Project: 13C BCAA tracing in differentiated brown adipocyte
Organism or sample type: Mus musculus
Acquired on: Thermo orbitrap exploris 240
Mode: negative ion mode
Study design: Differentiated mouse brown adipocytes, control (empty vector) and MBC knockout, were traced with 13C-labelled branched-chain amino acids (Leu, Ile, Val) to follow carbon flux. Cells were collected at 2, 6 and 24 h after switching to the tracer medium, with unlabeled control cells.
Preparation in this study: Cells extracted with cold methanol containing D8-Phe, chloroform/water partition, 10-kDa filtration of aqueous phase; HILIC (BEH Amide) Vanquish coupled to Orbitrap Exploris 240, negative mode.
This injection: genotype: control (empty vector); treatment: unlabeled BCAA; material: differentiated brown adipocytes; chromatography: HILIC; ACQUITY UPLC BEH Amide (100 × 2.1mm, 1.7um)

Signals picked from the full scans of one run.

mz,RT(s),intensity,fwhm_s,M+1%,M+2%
202.0513,71,3.2e5,4,-,-
292.8576,71,3.1e5,6,-,-
101.0244,71,3.1e5,10,-,-
423.0618,71,2.8e5,8,-,-
224.8839,71,1.8e5,3,-,-
211.0381,71,1.8e5,11,-,-
487.0932,71,1.6e5,9,-,-
458.8509,71,1.1e5,16,-,-
201.0585,71,9.9e4,14,-,-
330.9807,71,8.2e4,5,-,-
305.1243,71,7.9e4,4,-,-
111.0201,71,7.9e4,11,-,-
165.8944,72,9.4e5,9,-,-
190.9579,72,4.2e5,5,-,-
188.9617,72,3.2e5,10,-,-
217.0830,72,2.4e5,7,-,-
271.9582,72,2.0e5,17,-,-
290.8598,72,1.8e5,5,-,-
184.8228,72,1.6e5,3,-,-
483.1348,72,1.6e5,9,-,-
250.8722,72,1.5e5,5,-,-
180.8271,72,1.5e5,5,-,-
143.9126,72,1.4e5,6,-,-
485.1318,72,1.2e5,8,-,-
373.1017,72,1.1e5,4,-,-
454.9572,72,1.0e5,4,-,-
133.0507,72,9.8e4,5,-,-
193.0722,72,8.1e4,8,-,-
163.0401,73,1.0e6,3,-,-
163.8965,73,8.5e5,9,-,-
202.0905,73,4.6e5,9,-,-
226.8820,73,2.9e5,4,-,-
180.8420,73,2.4e5,7,-,-
182.8252,73,2.4e5,5,-,-
260.9549,73,2.2e5,4,-,-
178.8442,73,2.1e5,6,-,-
143.0714,73,1.6e5,11,-,-
141.9146,73,1.6e5,8,-,-
425.0587,73,1.5e5,7,-,-
335.8500,73,1.5e5,7,-,-
306.1561,73,1.3e5,5,-,-
262.9533,73,1.2e5,3,-,-
489.0904,73,1.1e5,4,-,-
482.1756,73,1.0e5,4,-,-
244.0245,74,2.2e5,9,-,-
202.0272,74,1.5e5,17,-,-
370.9874,74,1.4e5,5,-,-
253.0403,74,1.1e5,48,-,-
372.9845,74,1.1e5,3,-,-
374.9809,74,1.0e5,6,-,-
552.9377,74,8.8e4,7,-,-
181.8684,74,8.4e4,7,-,-
202.0514,74,6.8e5,8,-,-
202.0627,74,2.3e5,5,-,-
179.0378,74,1.9e5,7,-,-
296.0990,74,1.6e5,10,-,-
345.1009,74,1.3e5,7,-,-
179.8706,74,1.2e5,8,-,-
236.1053,74,9.5e4,6,-,-
203.0867,75,5.2e5,28,-,-
129.0640,75,2.3e5,12,-,-
124.9801,75,2.2e5,24,-,-
150.0231,75,1.2e5,8,-,-
311.0921,75,8.6e4,10,-,-
293.1761,76,1.2e6,10,20,-
293.9945,76,1.0e5,6,-,-
423.2388,76,9.6e4,9,-,-
479.0259,76,9.0e4,14,-,-
124.9716,77,9.8e5,10,-,-
356.1712,77,4.4e5,10,-,-
79.9573,77,3.3e5,10,-,-
292.1404,77,1.3e5,8,-,-
329.1527,77,1.2e5,10,-,-
134.0467,77,1.2e5,15,-,-
261.1094,77,1.1e5,9,-,-
295.1149,78,1.9e5,9,-,-
275.0210,78,1.8e5,9,-,-
263.1290,78,1.2e5,8,-,-
202.0430,78,1.1e5,8,-,-
321.0053,78,9.5e4,15,-,-
129.0690,79,1.6e5,14,-,-
268.0886,79,1.3e5,11,-,-
129.0726,79,1.3e5,14,-,-
172.9579,79,1.1e5,10,-,-
290.9691,79,1.0e5,15,-,-
252.1010,79,9.2e4,8,-,-
273.0983,79,8.2e4,8,-,-
164.0353,79,7.9e4,15,-,-
101.0357,80,2.0e5,10,-,-
362.1819,80,1.4e5,7,-,-
185.1184,80,1.0e5,33,-,-
115.0481,80,9.7e4,7,-,-
366.0778,80,9.5e4,10,-,-
268.0958,80,9.0e4,6,-,-
493.0418,80,8.9e4,12,-,-
183.0658,80,8.3e4,18,-,-
123.9752,81,2.4e5,45,-,-
189.0114,81,1.3e5,12,-,-
425.9737,81,1.1e5,10,-,-
223.0206,81,1.0e5,9,-,-
